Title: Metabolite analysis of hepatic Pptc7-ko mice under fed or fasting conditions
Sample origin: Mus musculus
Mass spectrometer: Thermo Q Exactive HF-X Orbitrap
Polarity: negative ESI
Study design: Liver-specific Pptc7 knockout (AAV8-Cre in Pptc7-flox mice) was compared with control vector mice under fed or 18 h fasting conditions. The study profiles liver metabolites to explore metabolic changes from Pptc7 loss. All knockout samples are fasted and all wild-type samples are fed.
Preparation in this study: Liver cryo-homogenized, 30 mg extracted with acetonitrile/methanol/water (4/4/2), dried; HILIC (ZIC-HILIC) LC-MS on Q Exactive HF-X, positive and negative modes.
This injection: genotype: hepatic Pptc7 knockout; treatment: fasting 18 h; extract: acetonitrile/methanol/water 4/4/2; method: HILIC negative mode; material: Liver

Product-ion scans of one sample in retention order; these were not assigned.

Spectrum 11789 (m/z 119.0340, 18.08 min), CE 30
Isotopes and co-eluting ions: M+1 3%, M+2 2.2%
• 54.9685:9642
• 59.0128:8259
• 71.9354:8843
• 79.0274:8322
• 95.9621:8217
• 116.9322:10000
• 117.1404:8480

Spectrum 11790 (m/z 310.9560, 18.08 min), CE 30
• 232.9243:245
• 274.8809:10000
• 292.8914:5571

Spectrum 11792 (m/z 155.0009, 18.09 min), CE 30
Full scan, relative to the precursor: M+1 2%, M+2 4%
• 58.9834:208
• 59.0127:10000
• 136.9358:300

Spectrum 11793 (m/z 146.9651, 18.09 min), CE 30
• 50.6579:627
• 61.9872:10000
• 74.7770:785
• 80.1713:723
• 80.2634:585
• 82.8765:722
• 85.7047:650
• 115.9523:668
• 123.4268:762
• 126.6783:674
• 138.5399:729
• 141.5120:660

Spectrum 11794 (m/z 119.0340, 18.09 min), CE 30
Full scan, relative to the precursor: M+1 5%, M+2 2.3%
• 53.8241:10000
• 62.6436:8530
• 63.2902:8862
• 63.8431:9829
• 75.0782:9707
• 82.4695:9697
• 101.8613:9331
• 105.2220:8770
• 111.1948:8989

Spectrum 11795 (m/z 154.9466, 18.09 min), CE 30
• 59.0127:10000
• 136.9358:273
• 154.9465:2964

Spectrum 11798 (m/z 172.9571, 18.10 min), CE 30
• 154.9464:10000
• 172.9571:1335

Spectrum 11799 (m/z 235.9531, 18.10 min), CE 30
• 61.9873:10000
• 217.9089:414

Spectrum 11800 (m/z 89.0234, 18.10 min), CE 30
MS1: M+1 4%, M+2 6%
• 60.9919:237
• 87.0078:275
• 89.0234:10000

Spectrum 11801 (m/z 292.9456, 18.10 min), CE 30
• 232.9244:1737
• 274.8808:10000

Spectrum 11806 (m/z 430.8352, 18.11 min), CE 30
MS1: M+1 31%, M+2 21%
• 412.8248:10000

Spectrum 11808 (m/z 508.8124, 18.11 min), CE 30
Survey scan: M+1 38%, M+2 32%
• 412.8244:422
• 472.7920:94
• 490.8018:4387
• 508.8125:10000

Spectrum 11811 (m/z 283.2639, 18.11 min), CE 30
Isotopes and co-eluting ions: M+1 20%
• 59.0127:55
• 201.0246:125
• 283.2641:10000

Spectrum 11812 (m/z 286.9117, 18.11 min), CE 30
• 232.9243:10000

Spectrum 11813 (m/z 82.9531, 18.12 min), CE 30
• 66.9581:385
• 82.9531:10000

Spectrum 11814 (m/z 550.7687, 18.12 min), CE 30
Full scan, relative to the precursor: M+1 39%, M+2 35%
• 167.8367:103
• 226.9328:285
• 274.8805:942
• 357.7972:124
• 361.1848:111
• 373.8675:116
• 430.2589:115
• 499.9223:110
• 508.8120:307
• 532.7584:4924
• 550.7692:10000

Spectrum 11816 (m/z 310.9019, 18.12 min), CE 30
• 232.9242:287
• 274.8807:10000
• 292.8914:6060

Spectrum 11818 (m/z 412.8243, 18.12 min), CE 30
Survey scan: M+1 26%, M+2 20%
• 82.9530:185
• 412.8246:10000

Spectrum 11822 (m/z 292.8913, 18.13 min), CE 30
• 232.9243:1812
• 274.8808:10000
• 292.8914:2605

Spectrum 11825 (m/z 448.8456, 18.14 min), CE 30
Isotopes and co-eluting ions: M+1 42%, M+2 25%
• 412.8249:10000

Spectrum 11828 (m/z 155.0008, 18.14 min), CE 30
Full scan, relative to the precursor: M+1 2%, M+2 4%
• 59.0128:10000
• 136.9357:277

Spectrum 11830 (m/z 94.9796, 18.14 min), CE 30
• 76.9689:10000
• 94.9795:2491

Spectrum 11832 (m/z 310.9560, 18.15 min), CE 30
• 232.9244:293
• 274.8808:10000
• 292.8914:5723

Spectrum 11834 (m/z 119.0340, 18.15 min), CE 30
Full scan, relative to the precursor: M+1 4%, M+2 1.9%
• 55.9480:10000
• 65.9655:7515
• 85.1024:8911
• 106.0538:9229

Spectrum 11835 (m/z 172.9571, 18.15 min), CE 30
• 154.9465:10000
• 172.9572:1332

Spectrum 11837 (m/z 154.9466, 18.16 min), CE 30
• 59.0128:10000
• 136.9358:283
• 154.9464:2581

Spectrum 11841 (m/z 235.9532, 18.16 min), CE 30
• 61.9872:10000
• 217.9090:451

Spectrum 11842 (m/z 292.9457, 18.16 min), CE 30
• 232.9243:1757
• 274.8807:10000

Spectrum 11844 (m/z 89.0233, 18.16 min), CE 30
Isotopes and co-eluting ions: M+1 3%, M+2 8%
• 71.0126:244
• 72.5450:122
• 78.4918:136
• 85.6274:116
• 89.0233:10000

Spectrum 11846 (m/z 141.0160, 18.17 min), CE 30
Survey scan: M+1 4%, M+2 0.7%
• 59.0127:10000
• 62.9002:1138
• 75.0007:1080
• 100.1245:1310
• 100.8631:1101

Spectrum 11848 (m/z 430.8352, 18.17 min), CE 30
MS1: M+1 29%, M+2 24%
• 412.8249:10000

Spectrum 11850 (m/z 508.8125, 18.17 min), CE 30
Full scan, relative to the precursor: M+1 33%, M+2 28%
• 412.8249:422
• 472.7920:120
• 490.8018:4453
• 508.8125:10000

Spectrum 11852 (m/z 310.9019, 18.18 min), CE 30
• 232.9242:218
• 274.8808:10000
• 292.8914:5962

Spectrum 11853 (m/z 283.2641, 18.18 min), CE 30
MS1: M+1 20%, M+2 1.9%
• 59.0127:57
• 201.0251:139
• 283.2641:10000

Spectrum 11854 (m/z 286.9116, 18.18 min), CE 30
• 232.9243:10000

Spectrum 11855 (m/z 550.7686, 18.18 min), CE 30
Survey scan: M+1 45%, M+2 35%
• 51.8958:148
• 267.0614:219
• 274.8811:858
• 422.1409:156
• 508.8155:273
• 512.9874:185
• 532.7584:5425
• 532.8044:291
• 550.7691:10000

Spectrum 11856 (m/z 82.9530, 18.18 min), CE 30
• 66.9581:349
• 82.9531:10000

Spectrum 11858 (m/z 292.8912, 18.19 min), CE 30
• 232.9243:1654
• 274.8807:10000
• 292.8913:2404

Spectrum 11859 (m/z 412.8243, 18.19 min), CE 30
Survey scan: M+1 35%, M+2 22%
• 82.9531:179
• 370.8686:56
• 412.8248:10000

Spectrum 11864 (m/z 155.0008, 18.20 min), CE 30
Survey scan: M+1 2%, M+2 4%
• 59.0127:10000
• 136.9358:305

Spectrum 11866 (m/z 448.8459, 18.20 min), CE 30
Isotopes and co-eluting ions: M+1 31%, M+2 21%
• 412.8250:10000

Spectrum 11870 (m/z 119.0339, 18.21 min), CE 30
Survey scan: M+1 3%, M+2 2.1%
• 54.0745:10000
• 67.3509:9907
• 82.2709:9253
• 82.7617:7944
• 100.2141:7886
• 101.8337:8926
• 102.1951:8726
• 106.3057:8994

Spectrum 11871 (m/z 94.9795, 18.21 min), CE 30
• 76.9689:10000
• 94.9795:2629

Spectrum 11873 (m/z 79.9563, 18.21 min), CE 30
• 77.5061:189
• 79.9563:10000

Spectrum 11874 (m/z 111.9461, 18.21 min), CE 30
• 65.9683:9424
• 69.9659:10000
• 69.9822:8799

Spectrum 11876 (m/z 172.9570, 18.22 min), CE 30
• 154.9465:10000
• 172.9572:1311

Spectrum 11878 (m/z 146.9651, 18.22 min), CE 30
• 59.6994:681
• 61.9873:10000
• 68.8815:628
• 69.0205:770
• 71.8409:805
• 83.7345:821
• 94.5477:659
• 107.3066:705
• 108.5816:685
• 121.2008:768

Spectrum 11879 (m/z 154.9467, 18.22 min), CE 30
• 59.0127:10000
• 136.9358:305
• 154.9465:2505

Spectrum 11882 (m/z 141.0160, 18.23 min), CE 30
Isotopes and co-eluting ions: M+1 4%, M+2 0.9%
• 57.0442:1173
• 59.0128:10000
• 59.9356:1176
• 61.9603:1176
• 112.1503:1279

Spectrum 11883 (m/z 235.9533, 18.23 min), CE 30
• 61.9873:10000
• 217.9091:445

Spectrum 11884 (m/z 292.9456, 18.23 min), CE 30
• 232.9243:1875
• 274.8808:10000

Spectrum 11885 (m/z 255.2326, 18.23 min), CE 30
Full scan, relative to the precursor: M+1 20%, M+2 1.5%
• 154.9465:1163
• 172.9571:1141
• 176.9289:89
• 194.9391:192
• 236.9376:142
• 255.2328:10000

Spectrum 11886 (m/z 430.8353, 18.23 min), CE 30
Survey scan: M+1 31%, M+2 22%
• 412.8247:10000

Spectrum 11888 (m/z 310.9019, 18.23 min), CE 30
• 232.9244:296
• 274.8809:10000
• 292.8914:5981

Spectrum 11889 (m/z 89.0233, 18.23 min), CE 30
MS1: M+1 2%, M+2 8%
• 60.9920:221
• 75.8797:135
• 87.0075:148
• 89.0234:10000

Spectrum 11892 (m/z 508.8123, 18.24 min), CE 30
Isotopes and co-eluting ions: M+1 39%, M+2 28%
• 227.1605:89
• 412.8247:461
• 490.8018:4355
• 508.8125:10000

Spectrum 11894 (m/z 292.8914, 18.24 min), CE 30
• 232.9243:1888
• 274.8808:10000
• 292.8914:2625

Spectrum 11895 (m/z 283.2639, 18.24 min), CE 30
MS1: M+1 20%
• 59.0127:51
• 201.0248:132
• 283.2642:10000

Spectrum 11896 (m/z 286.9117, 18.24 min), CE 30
• 232.9243:10000

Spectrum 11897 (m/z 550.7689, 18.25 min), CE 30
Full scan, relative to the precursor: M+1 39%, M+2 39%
• 58.9725:157
• 227.9593:380
• 274.8809:1158
• 508.8136:313
• 510.1883:183
• 532.7584:5581
• 550.7691:10000

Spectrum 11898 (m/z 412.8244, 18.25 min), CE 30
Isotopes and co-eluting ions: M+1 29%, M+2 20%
• 82.9531:179
• 370.8681:70
• 412.8249:10000

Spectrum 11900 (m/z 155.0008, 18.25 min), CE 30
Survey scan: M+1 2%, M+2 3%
• 58.9834:226
• 59.0127:10000
• 136.9358:351

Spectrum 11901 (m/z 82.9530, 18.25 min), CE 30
• 66.9581:331
• 82.9531:10000
